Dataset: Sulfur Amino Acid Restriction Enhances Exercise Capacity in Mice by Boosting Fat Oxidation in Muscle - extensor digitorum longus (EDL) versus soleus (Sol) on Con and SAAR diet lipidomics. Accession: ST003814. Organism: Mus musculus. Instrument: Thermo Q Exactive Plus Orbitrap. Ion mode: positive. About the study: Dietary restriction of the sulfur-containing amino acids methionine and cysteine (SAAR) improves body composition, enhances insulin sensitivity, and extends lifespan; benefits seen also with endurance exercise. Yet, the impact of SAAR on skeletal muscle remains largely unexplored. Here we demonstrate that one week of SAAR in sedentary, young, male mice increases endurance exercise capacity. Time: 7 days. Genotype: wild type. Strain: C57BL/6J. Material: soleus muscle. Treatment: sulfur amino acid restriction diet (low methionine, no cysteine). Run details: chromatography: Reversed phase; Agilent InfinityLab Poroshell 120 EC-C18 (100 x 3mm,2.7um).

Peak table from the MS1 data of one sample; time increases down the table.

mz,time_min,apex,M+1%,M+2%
877.804,14.50,7.8e4,-,-
850.786,14.50,7.1e4,-,-
563.575,14.53,3.6e5,56,-
818.605,14.53,3.2e5,51,-
552.404,14.53,2.6e5,45,-
650.680,14.53,2.4e5,39,-
822.600,14.53,1.5e5,-,-
745.621,14.53,1.2e5,-,-
789.523,14.53,9.0e4,-,-
636.665,14.53,8.6e4,-,-
266.284,14.53,7.9e4,-,-
816.639,14.53,7.4e4,-,-
424.217,14.53,7.3e4,-,-
792.490,14.55,5.8e5,43,-
463.425,14.55,4.2e5,39,-
491.456,14.55,3.9e5,45,-
492.404,14.55,3.6e5,27,-
739.702,14.55,3.3e5,-,-
593.942,14.55,3.3e5,-,-
533.884,14.55,2.8e5,-,-
396.383,14.55,2.2e5,-,-
537.915,14.55,2.1e5,-,-
593.905,14.55,2.1e5,-,-
404.315,14.55,1.7e5,-,-
336.325,14.55,1.6e5,-,-
739.594,14.55,1.2e5,-,-
765.577,14.55,1.1e5,-,-
534.451,14.55,1.0e5,-,-
786.482,14.55,1.0e5,-,-
650.004,14.55,1.0e5,-,-
552.571,14.55,9.9e4,-,-
772.614,14.55,9.3e4,-,-
413.380,14.55,9.0e4,-,-
284.294,14.55,7.5e4,-,-
731.658,14.55,6.9e4,-,-
698.263,14.57,4.7e5,30,-
365.105,14.57,2.5e5,-,-
759.412,14.57,2.2e5,-,-
753.427,14.57,2.2e5,41,-
706.778,14.57,1.9e5,47,-
705.364,14.57,1.8e5,-,-
690.978,14.57,1.5e5,-,-
544.456,14.57,1.4e5,-,-
411.310,14.57,1.0e5,-,-
722.505,14.57,9.4e4,-,-
754.536,14.57,8.9e4,-,-
471.213,14.57,8.5e4,-,-
269.099,14.57,8.0e4,-,-
585.240,14.57,8.0e4,-,-
425.377,14.57,7.9e4,-,-
508.456,14.57,6.9e4,-,-
794.605,14.60,4.6e5,48,-
700.527,14.60,3.2e5,-,-
746.509,14.60,3.1e5,40,-
655.318,14.60,2.2e5,-,-
756.326,14.60,2.0e5,-,-
363.156,14.60,1.4e5,-,-
708.685,14.60,1.3e5,-,-
564.428,14.60,1.0e5,-,-
809.489,14.60,9.4e4,-,-
671.607,14.60,9.0e4,-,-
259.282,14.60,8.2e4,-,-
280.162,14.60,8.1e4,-,-
279.231,14.60,7.0e4,-,-
646.010,14.60,6.9e4,-,-
872.767,14.60,6.7e4,-,-
538.555,14.60,6.7e4,-,-
718.537,14.62,5.9e5,45,-
740.519,14.62,1.3e5,-,-
256.263,14.62,7.1e4,-,-
311.313,14.62,6.8e4,-,-
748.583,14.64,2.2e5,46,-
538.519,14.64,1.7e5,-,-
640.535,14.64,8.9e4,-,-
914.540,14.67,2.4e5,71,-
451.450,14.67,1.8e5,-,-
411.361,14.67,1.3e5,-,-
468.477,14.67,8.9e4,-,-
726.610,14.67,6.7e4,-,-
718.573,14.69,4.9e5,48,-
796.524,14.69,4.2e5,48,-
941.558,14.69,3.3e5,70,24
833.830,14.69,2.8e5,52,-
938.585,14.69,1.7e5,69,-
804.589,14.69,1.4e5,-,-
951.715,14.69,1.2e5,-,-
520.508,14.69,1.1e5,-,-
609.592,14.69,9.4e4,-,-
921.704,14.69,8.1e4,-,-
872.555,14.71,5.8e5,50,14
845.589,14.71,4.0e5,92,-
892.652,14.71,3.2e5,52,-
835.374,14.74,2.6e5,-,-
821.589,14.74,1.5e5,85,-
580.493,14.74,1.0e5,-,-
709.680,14.74,1.0e5,-,-
705.636,14.74,9.5e4,-,-
540.446,14.74,8.5e4,-,-
352.320,14.74,8.3e4,-,-
441.412,14.74,8.0e4,-,-
